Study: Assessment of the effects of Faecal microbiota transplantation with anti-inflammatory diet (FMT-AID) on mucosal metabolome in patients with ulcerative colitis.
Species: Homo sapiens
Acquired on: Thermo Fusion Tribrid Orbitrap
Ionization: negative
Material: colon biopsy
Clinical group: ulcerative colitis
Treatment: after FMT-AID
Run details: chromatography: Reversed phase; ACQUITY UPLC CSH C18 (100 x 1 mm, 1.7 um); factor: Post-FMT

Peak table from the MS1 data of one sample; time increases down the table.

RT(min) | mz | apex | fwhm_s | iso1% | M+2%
1.49 | 272.0179 | 1.9e4 | 11 | - | -
1.49 | 434.0708 | 1.2e4 | 12 | - | -
1.49 | 319.0786 | 1.0e4 | 7 | - | -
1.49 | 245.0070 | 9.1e3 | 9 | - | -
1.49 | 198.8882 | 8.2e3 | 23 | - | -
1.49 | 579.0272 | 7.3e3 | 21 | - | -
1.52 | 164.9570 | 7.2e4 | 20 | - | -
1.52 | 208.9832 | 6.8e4 | 25 | - | -
1.52 | 223.9181 | 4.3e4 | 11 | - | -
1.52 | 148.9800 | 3.8e4 | 27 | - | -
1.52 | 201.0381 | 2.6e4 | 7 | - | -
1.52 | 294.0000 | 2.3e4 | 11 | - | -
1.52 | 226.9276 | 2.3e4 | 18 | - | -
1.52 | 239.9130 | 2.2e4 | 9 | - | -
1.52 | 270.9539 | 1.9e4 | 11 | - | -
1.52 | 91.0132 | 1.8e4 | 9 | - | -
1.52 | 114.0195 | 1.7e4 | 69 | - | -
1.52 | 273.9662 | 1.5e4 | 14 | - | -
1.52 | 566.1059 | 9.1e3 | 11 | - | -
1.52 | 268.0499 | 8.7e3 | 11 | - | -
1.52 | 233.9966 | 7.9e3 | 11 | - | -
1.55 | 157.0118 | 7.6e4 | 11 | - | -
1.55 | 218.9824 | 4.1e4 | 9 | - | -
1.55 | 233.9470 | 3.8e4 | 9 | - | -
1.55 | 328.0587 | 3.2e4 | 23 | - | -
1.55 | 89.0152 | 3.1e4 | 34 | - | -
1.55 | 241.8922 | 2.3e4 | 20 | - | -
1.55 | 613.1408 | 1.8e4 | 27 | - | -
1.55 | 295.0938 | 1.2e4 | 11 | - | -
1.55 | 338.0666 | 1.0e4 | 32 | - | -
1.55 | 380.0038 | 1.0e4 | 18 | - | -
1.55 | 347.9110 | 1.0e4 | 12 | - | -
1.55 | 258.9767 | 9.1e3 | 11 | - | -
1.55 | 311.0500 | 8.6e3 | 7 | - | -
1.55 | 171.8965 | 7.0e3 | 9 | - | -
1.58 | 316.9813 | 6.6e4 | 42 | - | -
1.58 | 197.8026 | 3.2e4 | 39 | - | -
1.58 | 224.8270 | 2.7e4 | 30 | - | -
1.58 | 327.0101 | 2.4e4 | 14 | - | -
1.58 | 231.9996 | 2.2e4 | 21 | - | -
1.58 | 286.9706 | 1.5e4 | 16 | - | -
1.58 | 166.0179 | 1.3e4 | 62 | - | -
1.58 | 187.8734 | 1.2e4 | 35 | - | -
1.58 | 216.8895 | 1.1e4 | 27 | - | -
1.58 | 334.8826 | 1.0e4 | 12 | - | -
1.58 | 336.8795 | 7.7e3 | 12 | - | -
1.61 | 199.0013 | 3.1e4 | 64 | - | -
1.61 | 222.8299 | 2.7e4 | 34 | - | -
1.61 | 179.8419 | 2.1e4 | 20 | - | -
1.61 | 300.0257 | 1.8e4 | 12 | - | -
1.61 | 383.1146 | 1.8e4 | 20 | - | -
1.61 | 197.8150 | 1.4e4 | 44 | - | -
1.61 | 233.0083 | 1.2e4 | 23 | - | -
1.61 | 261.0730 | 7.3e3 | 9 | - | -
1.61 | 100.0039 | 6.6e3 | 12 | - | -
1.64 | 248.0542 | 3.6e4 | 11 | - | -
1.64 | 135.9019 | 2.7e4 | 43 | - | -
1.64 | 272.0002 | 2.4e4 | 78 | - | -
1.64 | 346.0561 | 2.2e4 | 21 | - | -
1.64 | 218.8173 | 2.2e4 | 9 | - | -
1.64 | 91.0133 | 2.0e4 | 12 | - | -
1.64 | 196.0616 | 1.1e4 | 9 | - | -
1.64 | 137.8989 | 9.9e3 | 28 | - | -
1.64 | 156.0302 | 9.7e3 | 67 | - | -
1.64 | 314.9605 | 9.7e3 | 9 | - | -
1.64 | 294.0293 | 8.9e3 | 11 | - | -
1.64 | 273.8241 | 6.0e3 | 16 | - | -
1.67 | 180.0666 | 5.4e4 | 12 | - | -
1.67 | 197.9024 | 5.0e4 | 35 | - | -
1.67 | 238.0254 | 4.0e4 | 12 | - | -
1.67 | 199.8995 | 1.6e4 | 34 | - | -
1.67 | 256.9965 | 1.5e4 | 44 | - | -
1.67 | 217.0831 | 1.4e4 | 32 | - | -
1.67 | 342.9054 | 1.4e4 | 7 | - | -
1.67 | 240.0225 | 1.2e4 | 9 | - | -
1.67 | 340.9085 | 1.2e4 | 7 | - | -
1.67 | 241.7935 | 1.1e4 | 27 | - | -
1.67 | 184.0194 | 9.2e3 | 7 | - | -
1.67 | 315.8336 | 8.1e3 | 11 | - | -
1.70 | 225.8974 | 1.0e5 | 35 | - | -
1.70 | 119.9469 | 3.2e4 | 35 | - | -
1.70 | 224.9799 | 3.2e4 | 11 | - | -
1.70 | 195.8164 | 2.9e4 | 46 | - | -
1.70 | 197.7773 | 2.8e4 | 30 | - | -
1.70 | 138.9332 | 2.6e4 | 20 | - | -
1.70 | 437.6877 | 2.5e4 | 21 | - | -
1.70 | 266.9466 | 2.3e4 | 11 | - | -
1.70 | 195.7808 | 2.2e4 | 34 | - | -
1.70 | 244.0941 | 1.7e4 | 18 | - | -
1.70 | 199.7736 | 1.2e4 | 44 | - | -
1.70 | 346.1260 | 1.2e4 | 16 | - | -
1.70 | 358.0082 | 1.2e4 | 12 | - | -
1.70 | 226.9769 | 1.2e4 | 9 | - | -
1.70 | 264.9886 | 1.2e4 | 11 | - | -
1.70 | 140.9303 | 9.5e3 | 11 | - | -
1.70 | 168.0181 | 9.1e3 | 9 | - | -
1.70 | 181.9175 | 9.0e3 | 28 | - | -
1.70 | 156.9908 | 7.3e3 | 7 | - | -
1.70 | 130.9441 | 6.6e3 | 16 | - | -
1.73 | 196.8115 | 9.5e4 | 51 | - | -
1.73 | 217.8656 | 8.8e4 | 32 | - | -
1.73 | 441.6815 | 5.9e4 | 23 | - | -
1.73 | 439.6845 | 5.8e4 | 21 | - | -
1.73 | 443.6785 | 3.9e4 | 21 | - | -
1.73 | 168.9439 | 1.8e4 | 20 | - | -
1.73 | 150.8866 | 1.7e4 | 20 | - | -
1.73 | 445.6757 | 1.6e4 | 21 | - | -
1.73 | 188.9076 | 1.3e4 | 32 | - | -
1.73 | 197.0317 | 8.9e3 | 9 | - | -
1.73 | 297.7334 | 8.7e3 | 7 | - | -
1.73 | 172.8712 | 8.5e3 | 11 | - | -
1.73 | 201.8706 | 8.0e3 | 20 | - | -
1.73 | 260.7675 | 7.2e3 | 14 | - | -
1.76 | 166.9243 | 4.5e4 | 34 | - | -
1.76 | 199.7994 | 1.6e4 | 50 | - | -
1.76 | 222.8861 | 1.4e4 | 23 | - | -
1.76 | 158.8927 | 1.4e4 | 18 | - | -
1.76 | 212.9702 | 1.4e4 | 18 | - | -
1.76 | 316.7074 | 1.1e4 | 9 | - | -
1.76 | 172.8679 | 1.0e4 | 23 | - | -
1.76 | 170.9410 | 9.5e3 | 9 | - | -
1.76 | 158.8467 | 8.9e3 | 25 | - | -
1.76 | 150.0230 | 8.4e3 | 20 | - | -
1.76 | 166.8366 | 8.3e3 | 9 | - | -
1.76 | 128.8814 | 8.0e3 | 12 | - | -
1.76 | 180.8596 | 8.0e3 | 21 | - | -
1.76 | 224.8830 | 7.9e3 | 11 | - | -
1.76 | 161.8423 | 7.4e3 | 14 | - | -
1.76 | 196.9844 | 7.3e3 | 12 | - | -
1.76 | 136.9323 | 7.3e3 | 18 | - | -
1.76 | 170.9445 | 6.6e3 | 14 | - | -
1.79 | 156.8955 | 6.4e4 | 23 | - | -
1.79 | 197.8135 | 4.0e4 | 50 | - | -
1.79 | 174.8872 | 3.0e4 | 32 | - | -
1.79 | 164.8395 | 2.6e4 | 12 | - | -
1.79 | 162.8422 | 2.5e4 | 18 | - | -
1.79 | 144.8696 | 1.9e4 | 14 | - | -
1.79 | 146.8667 | 1.8e4 | 14 | - | -
1.79 | 219.8627 | 1.5e4 | 28 | - | -
1.79 | 260.9776 | 1.2e4 | 9 | - | -
1.79 | 194.9870 | 1.1e4 | 12 | - | -
1.79 | 312.9193 | 1.0e4 | 9 | - | -
1.79 | 121.9439 | 9.4e3 | 34 | - | -
1.79 | 166.8347 | 9.0e3 | 11 | - | -
1.79 | 181.8391 | 8.8e3 | 21 | - | -
1.79 | 154.8687 | 8.7e3 | 9 | - | -
1.79 | 210.8425 | 7.7e3 | 7 | - | -
1.79 | 88.0120 | 7.3e3 | 21 | - | -
1.79 | 141.0557 | 6.8e3 | 7 | - | -
1.79 | 314.7105 | 6.1e3 | 9 | - | -
1.82 | 279.9081 | 8.7e4 | 20 | - | -
1.82 | 286.9255 | 5.9e4 | 14 | - | -
1.82 | 288.9225 | 5.7e4 | 14 | - | -
1.82 | 203.7991 | 4.4e4 | 57 | - | -
1.82 | 250.9488 | 3.9e4 | 14 | - | -
1.82 | 136.0282 | 3.7e4 | 16 | - | -
1.82 | 154.9187 | 3.2e4 | 25 | - | -
1.82 | 195.8166 | 3.1e4 | 14 | - | -
1.82 | 192.9900 | 3.0e4 | 16 | - | -
1.82 | 179.8421 | 2.9e4 | 12 | - | -
1.82 | 91.0131 | 2.8e4 | 11 | - | -
1.82 | 181.0367 | 2.7e4 | 18 | - | -
1.82 | 281.9052 | 2.7e4 | 18 | - | -
1.82 | 197.8394 | 2.6e4 | 20 | - | -
1.82 | 92.0253 | 2.5e4 | 18 | - | -
1.82 | 252.9458 | 2.4e4 | 18 | - | -
1.82 | 203.0188 | 2.2e4 | 21 | - | -
1.82 | 195.8418 | 2.1e4 | 20 | - | -
1.82 | 96.9220 | 2.0e4 | 23 | - | -
1.82 | 152.8837 | 2.0e4 | 18 | - | -
1.82 | 315.8848 | 1.9e4 | 16 | - | -
1.82 | 290.9195 | 1.9e4 | 12 | - | -
1.82 | 211.8309 | 1.8e4 | 30 | - | -
1.82 | 90.9943 | 1.5e4 | 11 | - | -
1.82 | 234.9566 | 8.8e3 | 11 | - | -
1.82 | 197.8168 | 8.8e3 | 27 | - | -
1.82 | 221.8250 | 8.1e3 | 9 | - | -
1.82 | 130.0590 | 7.7e3 | 9 | - | -
1.82 | 254.9809 | 7.4e3 | 11 | - | -
1.82 | 388.0833 | 6.6e3 | 12 | - | -
1.85 | 248.9785 | 3.7e4 | 18 | - | -
1.85 | 161.8498 | 3.7e4 | 34 | - | -
1.85 | 195.8059 | 3.3e4 | 28 | - | -
1.85 | 128.0506 | 1.5e4 | 12 | - | -
1.85 | 317.8818 | 1.4e4 | 16 | - | -
1.85 | 199.8735 | 1.3e4 | 23 | - | -
1.85 | 237.9358 | 1.2e4 | 11 | - | -
1.85 | 176.8842 | 1.1e4 | 20 | - | -
1.85 | 235.9183 | 9.1e3 | 11 | - | -
1.85 | 264.9436 | 6.6e3 | 11 | - | -
1.88 | 197.8038 | 4.4e4 | 7 | - | -
1.88 | 264.0741 | 3.5e4 | 16 | - | -
1.88 | 195.8070 | 3.0e4 | 25 | - | -
1.88 | 173.0932 | 2.2e4 | 12 | - | -
1.88 | 279.7673 | 1.6e4 | 28 | - | -
1.88 | 165.8440 | 1.4e4 | 28 | - | -
1.88 | 469.7127 | 1.3e4 | 20 | - | -
1.88 | 467.7157 | 1.3e4 | 20 | - | -
1.88 | 128.0316 | 1.2e4 | 12 | - | -
1.91 | 164.0120 | 9.1e4 | 12 | - | -
1.91 | 247.9646 | 4.1e4 | 14 | - | -
1.91 | 111.0086 | 4.0e4 | 32 | - | -
1.91 | 163.8469 | 3.9e4 | 32 | - | -
1.91 | 203.8444 | 3.2e4 | 34 | - | -
1.91 | 166.0090 | 3.1e4 | 12 | - | -
1.91 | 128.0380 | 2.7e4 | 14 | - | -
1.91 | 189.8710 | 1.4e4 | 28 | - | -
1.91 | 351.0620 | 1.3e4 | 20 | - | -
1.91 | 243.9527 | 1.1e4 | 9 | - | -
1.91 | 250.9756 | 1.1e4 | 14 | - | -
1.91 | 410.0473 | 8.0e3 | 20 | - | -
1.94 | 226.0124 | 7.2e4 | 12 | - | -
1.94 | 227.8945 | 3.3e4 | 32 | - | -
1.94 | 177.8448 | 3.3e4 | 36 | - | -
1.94 | 279.0601 | 2.9e4 | 11 | - | -
1.94 | 257.0781 | 2.5e4 | 11 | - | -
1.94 | 247.9944 | 2.5e4 | 16 | - | -
1.94 | 262.9291 | 2.2e4 | 12 | - | -
1.94 | 254.8974 | 1.9e4 | 14 | - | -
1.94 | 277.7702 | 1.8e4 | 32 | - | -
1.94 | 247.9848 | 1.7e4 | 14 | - | -
1.94 | 129.0323 | 1.7e4 | 12 | - | -
1.94 | 267.9533 | 1.7e4 | 12 | - | -
1.94 | 249.9617 | 1.3e4 | 12 | - | -
1.94 | 286.8818 | 1.3e4 | 11 | - | -
1.94 | 181.8374 | 1.2e4 | 30 | - | -
1.94 | 350.8853 | 8.6e3 | 9 | - | -
1.94 | 243.7905 | 8.6e3 | 20 | - | -
1.97 | 225.8459 | 9.9e4 | 11 | - | -
1.97 | 288.1204 | 8.8e4 | 18 | 15 | -
1.97 | 220.8554 | 7.7e4 | 11 | - | -
1.97 | 292.8712 | 5.9e4 | 12 | - | -
1.97 | 257.9934 | 3.8e4 | 18 | - | -
1.97 | 104.9537 | 3.8e4 | 35 | - | -
1.97 | 213.8893 | 3.2e4 | 11 | - | -
1.97 | 252.9003 | 3.1e4 | 14 | - | -
1.97 | 179.8421 | 3.0e4 | 11 | - | -
1.97 | 272.9579 | 2.8e4 | 14 | - | -
1.97 | 219.8565 | 2.0e4 | 9 | - | -
1.97 | 348.8883 | 1.4e4 | 12 | - | -
1.97 | 128.0513 | 1.1e4 | 14 | - | -
1.97 | 219.9316 | 8.2e3 | 7 | - | -
2.00 | 222.8114 | 5.9e4 | 9 | - | -
2.00 | 185.8751 | 5.5e4 | 11 | 16 | 50
2.00 | 219.8455 | 5.4e4 | 20 | - | -
2.00 | 265.8511 | 4.9e4 | 30 | - | -
2.00 | 275.8454 | 4.3e4 | 9 | - | -
2.00 | 244.8581 | 3.7e4 | 9 | - | -
2.00 | 267.8482 | 3.4e4 | 28 | - | -
2.00 | 258.8192 | 3.0e4 | 11 | - | -
2.00 | 256.8221 | 2.8e4 | 11 | - | -
2.00 | 230.8432 | 2.8e4 | 9 | - | -
2.00 | 253.8270 | 2.7e4 | 12 | - | -
2.00 | 246.8552 | 2.4e4 | 7 | - | -
2.00 | 229.8744 | 2.4e4 | 35 | - | -
2.00 | 231.8808 | 2.3e4 | 14 | - | -
2.00 | 261.8134 | 2.0e4 | 11 | - | -
2.00 | 128.0329 | 1.9e4 | 9 | - | -
2.00 | 229.8821 | 1.8e4 | 11 | - | -
2.00 | 233.8778 | 1.8e4 | 9 | - | -
2.00 | 184.8787 | 1.6e4 | 7 | - | -
2.00 | 408.0682 | 1.5e4 | 32 | - | -
2.00 | 213.0130 | 1.4e4 | 20 | - | -
2.00 | 310.1024 | 8.3e3 | 23 | - | -
2.03 | 278.8286 | 5.1e4 | 7 | - | -
2.03 | 277.8425 | 4.5e4 | 9 | - | -
2.03 | 228.8461 | 4.4e4 | 9 | - | -
2.03 | 263.8525 | 3.8e4 | 5 | - | -
2.03 | 221.8426 | 3.4e4 | 28 | - | -
2.03 | 280.8256 | 3.2e4 | 9 | - | -
2.03 | 277.8610 | 2.7e4 | 7 | - | -
2.03 | 299.8292 | 2.7e4 | 9 | - | -
2.03 | 275.8799 | 2.6e4 | 35 | - | -
2.03 | 279.8581 | 2.4e4 | 7 | - | -
2.03 | 301.8263 | 2.3e4 | 7 | - | -
2.03 | 315.8335 | 2.0e4 | 11 | - | -
2.03 | 232.9148 | 1.7e4 | 35 | - | -
2.03 | 176.8749 | 1.6e4 | 7 | - | -
2.03 | 227.9606 | 1.5e4 | 30 | - | -
2.03 | 317.8306 | 1.2e4 | 12 | - | -
2.03 | 405.9013 | 1.1e4 | 11 | - | -
2.03 | 274.9725 | 9.6e3 | 32 | - | -
2.03 | 163.8973 | 8.9e3 | 9 | - | -
2.03 | 300.9026 | 8.7e3 | 11 | - | -
2.03 | 357.9243 | 7.9e3 | 11 | - | -
2.03 | 74.0246 | 7.5e3 | 18 | - | -
2.06 | 216.9853 | 6.4e4 | 14 | - | -
2.06 | 271.0574 | 2.4e4 | 30 | - | -
2.06 | 140.9938 | 1.5e4 | 9 | - | -
2.06 | 174.9594 | 1.4e4 | 14 | - | -
2.06 | 264.0104 | 1.3e4 | 16 | - | -
2.06 | 170.8332 | 1.2e4 | 7 | - | -
2.06 | 264.9812 | 1.2e4 | 20 | - | -
2.06 | 325.9809 | 9.2e3 | 28 | - | -
2.06 | 287.9415 | 7.7e3 | 16 | - | -
2.06 | 172.0615 | 7.0e3 | 18 | - | -
2.09 | 275.0175 | 5.1e4 | 110 | - | -
2.09 | 172.9623 | 4.4e4 | 14 | - | -
2.09 | 244.0464 | 3.5e4 | 14 | - | -
2.09 | 174.9779 | 2.6e4 | 12 | - | -
2.09 | 259.0073 | 1.3e4 | 37 | - | -
2.09 | 211.0492 | 1.3e4 | 18 | - | -
2.09 | 245.1144 | 1.2e4 | 9 | - | -
2.09 | 135.8947 | 1.2e4 | 7 | - | -
2.09 | 290.9291 | 1.1e4 | 18 | - | -
2.09 | 150.9802 | 1.1e4 | 16 | - | -
2.09 | 213.0018 | 1.0e4 | 34 | - | -
2.09 | 358.0472 | 1.0e4 | 9 | - | -
2.09 | 308.0543 | 8.5e3 | 11 | - | -
2.09 | 268.0441 | 8.1e3 | 12 | - | -
2.09 | 245.9479 | 7.8e3 | 27 | - | -
2.09 | 196.9846 | 6.9e3 | 14 | - | -
2.12 | 242.0072 | 7.9e4 | 12 | - | -
2.12 | 90.9941 | 3.4e4 | 7 | - | -
2.12 | 91.0133 | 3.4e4 | 12 | - | -
2.12 | 375.0260 | 3.2e4 | 12 | - | -
2.12 | 221.0780 | 2.3e4 | 14 | - | -
2.12 | 406.1046 | 2.3e4 | 11 | - | -
2.12 | 238.9129 | 1.5e4 | 25 | - | -
2.12 | 114.9897 | 1.3e4 | 37 | - | -
2.12 | 175.0724 | 1.2e4 | 16 | - | -
2.12 | 115.0206 | 1.1e4 | 50 | - | -
2.12 | 236.9783 | 1.1e4 | 11 | - | -
2.12 | 117.0054 | 1.0e4 | 11 | - | -
2.12 | 231.0199 | 7.7e3 | 7 | - | -
2.15 | 145.0142 | 4.3e4 | 67 | - | -
2.15 | 237.9946 | 4.1e4 | 11 | - | -
2.15 | 200.9717 | 2.6e4 | 14 | - | -
2.15 | 261.9419 | 2.1e4 | 16 | - | -
2.15 | 252.9968 | 1.7e4 | 21 | - | -
2.15 | 234.9531 | 1.3e4 | 23 | - | -
2.15 | 115.0012 | 1.2e4 | 21 | - | -
2.15 | 448.0865 | 1.2e4 | 48 | - | -
2.15 | 391.0210 | 1.1e4 | 18 | - | -
2.15 | 370.9960 | 1.1e4 | 27 | - | -
2.15 | 214.9962 | 8.3e3 | 12 | - | -
2.15 | 257.0280 | 6.9e3 | 7 | - | -
2.17 | 73.0293 | 1.0e5 | 16 | - | -
2.17 | 231.0148 | 3.8e4 | 18 | - | -
2.17 | 199.9813 | 1.8e4 | 30 | - | -
2.17 | 352.1137 | 1.7e4 | 51 | - | -
2.17 | 234.9626 | 1.3e4 | 25 | - | -
2.17 | 170.0458 | 1.3e4 | 437 | - | -
2.17 | 216.9445 | 1.2e4 | 12 | - | -
2.17 | 214.9289 | 1.1e4 | 18 | - | -
2.17 | 268.9592 | 1.1e4 | 11 | - | -
2.17 | 326.9812 | 9.5e3 | 39 | - | -
2.17 | 123.9463 | 7.3e3 | 11 | - | -
2.17 | 280.9893 | 6.7e3 | 11 | - | -
2.20 | 361.0891 | 7.7e4 | 12 | 12 | -
2.20 | 244.9617 | 5.6e4 | 27 | - | -
2.20 | 185.0067 | 5.5e4 | 16 | - | -
2.20 | 161.0091 | 3.4e4 | 25 | - | -
2.20 | 212.9807 | 2.9e4 | 25 | - | -
2.20 | 206.9888 | 2.4e4 | 14 | - | -
2.20 | 269.0529 | 2.0e4 | 11 | - | -
2.20 | 255.0124 | 2.0e4 | 12 | - | -
2.20 | 203.9461 | 1.5e4 | 25 | - | -
2.20 | 236.9688 | 1.2e4 | 11 | - | -
2.20 | 201.9970 | 1.1e4 | 18 | - | -
2.20 | 386.0336 | 1.0e4 | 44 | - | -
2.20 | 142.9248 | 9.8e3 | 103 | - | -
2.20 | 160.9392 | 9.7e3 | 106 | - | -
2.20 | 187.0029 | 9.6e3 | 30 | - | -
2.20 | 194.9059 | 6.5e3 | 20 | - | -
2.23 | 188.0564 | 7.7e4 | 16 | - | -
2.23 | 250.9787 | 2.9e4 | 25 | - | -
2.23 | 305.9318 | 2.5e4 | 20 | - | -
2.23 | 115.0060 | 1.6e4 | 20 | - | -
2.23 | 146.9232 | 1.6e4 | 20 | - | -
2.23 | 291.0350 | 1.2e4 | 12 | - | -
2.23 | 326.9720 | 1.1e4 | 41 | - | -
2.23 | 126.0559 | 8.1e3 | 27 | - | -
2.23 | 371.9012 | 7.9e3 | 11 | - | -
2.26 | 152.0231 | 5.3e4 | 12 | - | -
2.26 | 204.0336 | 5.0e4 | 28 | - | -
2.26 | 280.9842 | 3.6e4 | 14 | - | -
2.26 | 250.9515 | 3.3e4 | 16 | - | -
2.26 | 289.0193 | 2.9e4 | 12 | - | -
2.26 | 249.0032 | 2.8e4 | 16 | - | -
2.26 | 303.0597 | 2.4e4 | 11 | - | -
2.26 | 267.0373 | 2.3e4 | 14 | - | -
2.26 | 287.0012 | 2.0e4 | 12 | - | -
2.26 | 108.0202 | 1.9e4 | 14 | - | -
2.26 | 277.9368 | 1.6e4 | 23 | - | -
2.26 | 270.9756 | 1.5e4 | 11 | - | -
2.26 | 325.0419 | 1.4e4 | 14 | - | -
2.26 | 267.0253 | 1.3e4 | 23 | - | -
2.26 | 270.9852 | 1.0e4 | 14 | - | -
2.26 | 327.9137 | 8.3e3 | 11 | - | -
2.29 | 395.0959 | 5.1e4 | 25 | 18 | -
2.29 | 280.0689 | 2.1e4 | 25 | - | -
2.29 | 312.9492 | 2.0e4 | 27 | - | -
2.29 | 236.0039 | 1.9e4 | 18 | - | -
2.29 | 151.0466 | 1.8e4 | 18 | - | -
2.29 | 151.0050 | 1.2e4 | 18 | - | -
2.29 | 226.0156 | 1.0e4 | 14 | - | -
2.29 | 150.0182 | 9.6e3 | 11 | - | -
2.29 | 191.0561 | 9.5e3 | 12 | - | -
2.29 | 348.9717 | 6.9e3 | 7 | - | -
